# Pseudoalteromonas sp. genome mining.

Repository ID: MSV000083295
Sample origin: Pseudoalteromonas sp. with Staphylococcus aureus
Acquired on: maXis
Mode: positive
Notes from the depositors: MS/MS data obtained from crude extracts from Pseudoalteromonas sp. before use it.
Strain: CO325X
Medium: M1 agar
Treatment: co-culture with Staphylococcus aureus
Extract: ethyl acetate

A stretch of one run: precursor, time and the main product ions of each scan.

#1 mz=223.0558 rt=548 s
96.940 | 66,
100.940 | 55,
107.057 | 107,
113.961 | 95,
115.941 | 101,
118.038 | 91,
121.059 | 73,
123.945 | 55,
132.897 | 57,
133.099 | 74,
136.054 | 53,
147.096 | 79,
148.087 | 78,
153.017 | 56,
159.117 | 58,
163.072 | 71,
168.922 | 72,
170.029 | 71,
173.065 | 55,
180.040 | 61,
184.911 | 70,
185.039 | 85,
189.018 | 98,
191.000 | 746,
192.001 | 139,
193.000 | 183,
196.970 | 65,
196.985 | 70,
203.079 | 55,
207.029 | 999,
207.144 | 60,
208.033 | 121,
208.149 | 81,
209.008 | 421,
210.012 | 87,
221.202 | 61

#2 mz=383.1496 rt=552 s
110.103 | 167,
121.064 | 159,
126.089 | 184,
130.063 | 167,
133.101 | 181,
141.128 | 164,
159.110 | 182,
162.048 | 176,
171.051 | 223,
175.045 | 214,
175.089 | 311,
188.047 | 197,
191.114 | 165,
208.157 | 253,
208.987 | 165,
209.069 | 189,
219.071 | 162,
237.095 | 262,
239.135 | 170,
242.114 | 167,
248.090 | 170,
253.093 | 999,
254.099 | 219,
255.097 | 277,
263.076 | 714,
268.892 | 189,
297.098 | 187,
309.093 | 559,
312.126 | 164,
325.104 | 189,
329.199 | 192,
337.179 | 169,
353.110 | 250,
354.173 | 174,
365.149 | 331,
366.152 | 204

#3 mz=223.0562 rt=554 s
107.047 | 84,
109.071 | 55,
110.091 | 68,
111.966 | 69,
116.999 | 113,
118.994 | 68,
122.055 | 56,
123.081 | 77,
135.091 | 80,
145.048 | 52,
145.098 | 54,
146.060 | 67,
150.074 | 81,
154.121 | 65,
163.055 | 78,
164.951 | 51,
169.028 | 66,
169.822 | 51,
177.139 | 64,
182.024 | 51,
189.022 | 51,
190.028 | 118,
191.000 | 909,
191.996 | 293,
192.992 | 93,
194.002 | 61,
195.045 | 67,
196.906 | 54,
205.105 | 74,
207.031 | 999,
207.092 | 54,
208.033 | 148,
209.009 | 590,
209.030 | 357,
210.012 | 161,
221.075 | 66

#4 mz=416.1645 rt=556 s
282.115 | 46,
283.121 | 999,
284.126 | 409,
285.138 | 51,
388.182 | 41,
414.282 | 66,
414.332 | 54

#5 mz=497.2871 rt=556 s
95.083 | 72,
136.060 | 103,
139.111 | 112,
142.087 | 43,
165.070 | 40,
168.972 | 46,
169.074 | 999,
170.077 | 181,
211.227 | 45,
284.116 | 188,
285.115 | 49,
294.204 | 43,
303.856 | 62,
352.132 | 42,
383.187 | 48,
433.218 | 47,
481.255 | 42

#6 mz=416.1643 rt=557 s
282.113 | 62,
283.121 | 999,
284.127 | 320,
285.129 | 48,
388.180 | 47,
414.283 | 60

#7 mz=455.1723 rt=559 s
136.057 | 43,
162.127 | 67,
199.178 | 55,
227.173 | 59,
237.026 | 42,
295.121 | 41,
315.047 | 47,
321.126 | 64,
322.131 | 999,
323.137 | 416,
323.231 | 50,
324.153 | 54

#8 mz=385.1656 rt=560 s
98.059 | 81,
112.073 | 107,
126.087 | 83,
130.978 | 83,
148.074 | 95,
160.081 | 83,
168.105 | 84,
171.102 | 85,
172.085 | 83,
172.860 | 99,
222.219 | 131,
227.129 | 86,
229.054 | 79,
238.080 | 133,
255.111 | 999,
256.118 | 244,
257.106 | 80,
265.097 | 134,
267.150 | 83,
268.136 | 82,
280.112 | 84,
283.105 | 171,
291.051 | 82,
297.116 | 86,
301.115 | 248,
302.109 | 100,
311.100 | 409,
312.105 | 88,
319.042 | 122,
319.158 | 86,
321.114 | 80,
325.263 | 94,
335.136 | 151,
367.166 | 394,
368.109 | 80,
368.153 | 115

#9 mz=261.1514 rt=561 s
95.083 | 63,
97.027 | 84,
98.056 | 83,
99.041 | 70,
102.057 | 64,
103.050 | 121,
105.069 | 117,
112.046 | 70,
113.034 | 148,
114.098 | 113,
117.052 | 79,
118.064 | 62,
120.079 | 999,
121.082 | 133,
127.004 | 69,
130.059 | 81,
139.054 | 74,
142.071 | 77,
160.087 | 60,
164.047 | 61,
170.104 | 117,
177.954 | 67,
182.999 | 68,
188.140 | 281,
189.143 | 128,
197.114 | 73,
200.067 | 71,
209.025 | 77,
210.036 | 62,
216.140 | 127,
225.045 | 70,
226.044 | 137,
227.049 | 96,
227.069 | 91,
233.176 | 98,
256.996 | 62

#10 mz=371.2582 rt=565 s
96.069 | 40,
97.088 | 129,
110.093 | 227,
222.221 | 83,
224.235 | 999,
225.237 | 130,
254.192 | 43,
353.261 | 71

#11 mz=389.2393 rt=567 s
119.032 | 66,
121.097 | 61,
130.075 | 42,
136.060 | 999,
137.066 | 49,
149.020 | 55,
171.084 | 46,
223.061 | 41,
232.153 | 45,
236.107 | 52,
281.048 | 42,
371.141 | 59,
387.245 | 90

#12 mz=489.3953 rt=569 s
136.055 | 57,
137.063 | 51,
173.063 | 47,
320.227 | 43,
339.146 | 55,
444.348 | 999,
445.353 | 427,
446.343 | 120

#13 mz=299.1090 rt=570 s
130.040 | 49,
130.063 | 999,
131.066 | 147,
131.925 | 81,
143.071 | 331,
146.027 | 49,
147.060 | 49,
149.073 | 61,
154.063 | 420,
154.092 | 65,
155.065 | 150,
169.104 | 52,
183.062 | 126,
185.123 | 59,
192.878 | 65,
206.927 | 51,
225.038 | 53,
238.953 | 56,
244.091 | 57,
250.966 | 56,
252.891 | 64,
253.084 | 59,
255.099 | 84,
256.098 | 105,
261.153 | 54,
267.000 | 82,
269.115 | 84,
270.114 | 74,
271.079 | 79,
271.120 | 313,
272.126 | 61,
273.119 | 70,
281.049 | 112,
283.028 | 129,
283.111 | 56,
284.018 | 54

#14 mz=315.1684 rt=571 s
97.112 | 334,
98.072 | 450,
105.032 | 370,
107.043 | 422,
109.063 | 860,
115.113 | 386,
119.081 | 350,
121.064 | 334,
121.100 | 322,
136.060 | 442,
137.060 | 585,
137.921 | 342,
144.044 | 581,
157.014 | 517,
160.957 | 354,
165.057 | 358,
173.074 | 394,
183.177 | 326,
184.089 | 370,
185.069 | 346,
185.991 | 346,
194.140 | 446,
197.119 | 442,
199.083 | 350,
201.158 | 362,
206.861 | 330,
225.042 | 999,
227.018 | 330,
228.067 | 406,
239.087 | 502,
259.066 | 378,
268.099 | 414,
283.033 | 446,
286.101 | 382,
289.091 | 410,
313.263 | 732

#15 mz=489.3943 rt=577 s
103.120 | 43,
136.059 | 389,
137.042 | 57,
160.042 | 40,
171.089 | 41,
203.892 | 42,
222.090 | 43,
273.095 | 44,
284.987 | 45,
312.968 | 42,
381.208 | 44,
418.199 | 47,
426.334 | 110,
442.319 | 53,
444.350 | 999,
445.348 | 349,
446.356 | 121,
473.121 | 41

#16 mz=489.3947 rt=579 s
114.112 | 46,
136.053 | 40,
148.039 | 43,
221.161 | 54,
239.987 | 43,
255.093 | 45,
255.932 | 42,
301.093 | 46,
365.178 | 41,
426.330 | 56,
427.324 | 43,
444.348 | 999,
445.352 | 341,
446.353 | 105

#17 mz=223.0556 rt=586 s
133.010 | 72,
169.033 | 52,
177.129 | 58,
181.096 | 207,
190.999 | 612,
191.998 | 137,
194.101 | 41,
207.031 | 999,
208.031 | 184,
209.009 | 642,
210.009 | 172,
211.004 | 129

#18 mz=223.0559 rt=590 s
121.064 | 50,
169.032 | 70,
190.998 | 764,
192.000 | 226,
192.993 | 46,
207.031 | 999,
208.032 | 251,
209.010 | 869,
210.010 | 191,
211.007 | 90

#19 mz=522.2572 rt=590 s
119.085 | 44,
130.068 | 43,
133.101 | 65,
136.060 | 999,
149.055 | 44,
161.074 | 50,
161.094 | 43,
173.126 | 52,
177.101 | 76,
197.080 | 286,
198.075 | 100,
217.085 | 86,
222.096 | 47,
235.093 | 88,
237.106 | 48,
275.125 | 86,
301.181 | 55,
313.132 | 49,
314.149 | 43,
326.178 | 59,
369.016 | 58,
400.011 | 48,
519.224 | 40,
519.318 | 41

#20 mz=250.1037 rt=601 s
94.954 | 61,
96.079 | 79,
106.933 | 44,
107.059 | 179,
108.055 | 73,
116.049 | 54,
121.074 | 165,
121.098 | 102,
122.080 | 67,
134.043 | 274,
135.090 | 169,
139.087 | 88,
146.059 | 44,
148.118 | 51,
149.104 | 111,
153.094 | 45,
163.120 | 119,
165.022 | 199,
167.018 | 67,
167.945 | 44,
172.996 | 54,
177.138 | 64,
181.078 | 70,
182.047 | 706,
183.058 | 91,
189.135 | 45,
191.910 | 55,
194.047 | 136,
204.131 | 47,
205.167 | 999,
207.133 | 58,
207.965 | 57,
230.058 | 47,
232.131 | 76,
233.163 | 800,
234.166 | 140

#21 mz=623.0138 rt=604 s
269.933 | 53,
289.941 | 75,
290.927 | 57,
291.936 | 41,
311.941 | 43,
329.955 | 61,
331.949 | 131,
333.948 | 41,
351.959 | 71,
353.227 | 54,
353.953 | 58,
373.963 | 42,
393.970 | 231,
395.963 | 57,
413.975 | 155,
415.971 | 132,
455.984 | 157,
457.982 | 46,
475.993 | 195,
477.989 | 367,
478.982 | 47,
540.005 | 999,
541.006 | 113,
558.016 | 329

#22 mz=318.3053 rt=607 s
97.101 | 114,
99.043 | 80,
135.074 | 84,
136.054 | 114,
145.097 | 152,
145.119 | 90,
146.990 | 66,
157.117 | 73,
160.105 | 73,
162.038 | 87,
170.071 | 113,
183.107 | 66,
186.048 | 67,
189.048 | 82,
192.002 | 126,
198.762 | 65,
201.101 | 68,
204.069 | 73,
209.025 | 106,
215.819 | 103,
216.120 | 66,
216.175 | 71,
225.046 | 72,
226.047 | 106,
226.251 | 999,
227.039 | 191,
227.257 | 191,
228.256 | 108,
231.029 | 66,
253.193 | 68,
268.992 | 66,
274.086 | 169,
300.273 | 69,
301.057 | 79,
302.244 | 91,
316.299 | 179

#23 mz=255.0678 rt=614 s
154.063 | 149,
181.074 | 999,
182.071 | 141,
209.068 | 736,
210.074 | 125,
227.079 | 909,
228.084 | 166

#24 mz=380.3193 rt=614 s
134.094 | 245,
135.100 | 42,
165.068 | 54,
166.073 | 116,
181.097 | 279,
196.200 | 47,
212.233 | 46,
288.268 | 999,
289.272 | 197,
336.228 | 44,
378.232 | 51

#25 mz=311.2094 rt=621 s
106.070 | 253,
116.968 | 348,
119.085 | 511,
121.098 | 535,
124.108 | 250,
134.103 | 262,
139.111 | 309,
144.048 | 282,
144.079 | 268,
148.041 | 241,
149.135 | 247,
164.078 | 280,
166.079 | 375,
169.085 | 235,
172.084 | 238,
172.204 | 913,
175.144 | 268,
179.053 | 342,
200.875 | 282,
210.156 | 250,
211.020 | 247,
229.106 | 288,
235.143 | 288,
236.109 | 315,
243.106 | 232,
245.847 | 244,
247.064 | 348,
250.142 | 265,
257.098 | 274,
266.149 | 256,
270.874 | 288,
273.191 | 262,
274.207 | 312,
309.153 | 262,
309.175 | 336,
309.327 | 999

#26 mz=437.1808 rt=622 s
109.046 | 261,
124.037 | 334,
131.065 | 272,
136.082 | 323,
137.073 | 577,
153.096 | 280,
158.973 | 280,
170.988 | 218,
172.993 | 240,
180.101 | 377,
181.132 | 232,
188.132 | 280,
194.085 | 278,
202.087 | 218,
210.958 | 210,
229.162 | 232,
241.102 | 256,
245.185 | 210,
251.029 | 299,
255.151 | 224,
262.146 | 264,
275.035 | 229,
275.209 | 240,
279.113 | 226,
281.032 | 269,
283.264 | 727,
292.101 | 213,
303.067 | 213,
303.155 | 210,
318.137 | 337,
325.036 | 224,
340.319 | 999,
389.190 | 312,
390.177 | 356,
391.214 | 278,
435.205 | 291

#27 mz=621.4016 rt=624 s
269.933 | 53,
289.939 | 71,
290.926 | 56,
291.942 | 54,
292.921 | 49,
331.952 | 131,
349.961 | 66,
351.962 | 57,
352.938 | 41,
353.957 | 44,
373.956 | 50,
393.970 | 249,
395.971 | 52,
411.977 | 43,
413.976 | 166,
415.969 | 134,
455.987 | 278,
457.978 | 61,
475.992 | 269,
477.989 | 354,
540.006 | 999,
541.005 | 125,
558.018 | 368

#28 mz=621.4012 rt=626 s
274.932 | 40,
287.944 | 44,
290.922 | 55,
291.936 | 49,
329.955 | 43,
331.956 | 57,
333.204 | 54,
333.949 | 41,
351.960 | 81,
353.955 | 44,
393.972 | 195,
413.975 | 100,
415.973 | 98,
455.989 | 162,
457.981 | 58,
475.993 | 165,
477.987 | 319,
478.986 | 52,
540.005 | 999,
541.008 | 108,
558.018 | 278

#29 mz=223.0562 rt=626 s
102.945 | 61,
113.942 | 64,
116.971 | 78,
117.067 | 79,
140.981 | 73,
148.845 | 64,
149.023 | 104,
149.104 | 92,
150.024 | 78,
151.024 | 85,
152.105 | 56,
162.058 | 66,
163.969 | 61,
171.990 | 62,
172.915 | 81,
175.077 | 58,
179.106 | 57,
187.131 | 61,
191.000 | 484,
192.001 | 183,
193.002 | 99,
195.007 | 72,
195.098 | 78,
207.030 | 841,
208.031 | 291,
209.009 | 999,
209.091 | 54,
209.111 | 87,
210.007 | 102,
211.011 | 58

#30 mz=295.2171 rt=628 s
95.087 | 72,
107.084 | 46,
109.098 | 53,
121.098 | 93,
131.079 | 65,
225.048 | 44,
248.982 | 45,
253.047 | 51,
265.017 | 160,
266.998 | 78,
281.049 | 92,
282.050 | 999,
283.052 | 93,
284.023 | 42,
293.127 | 42
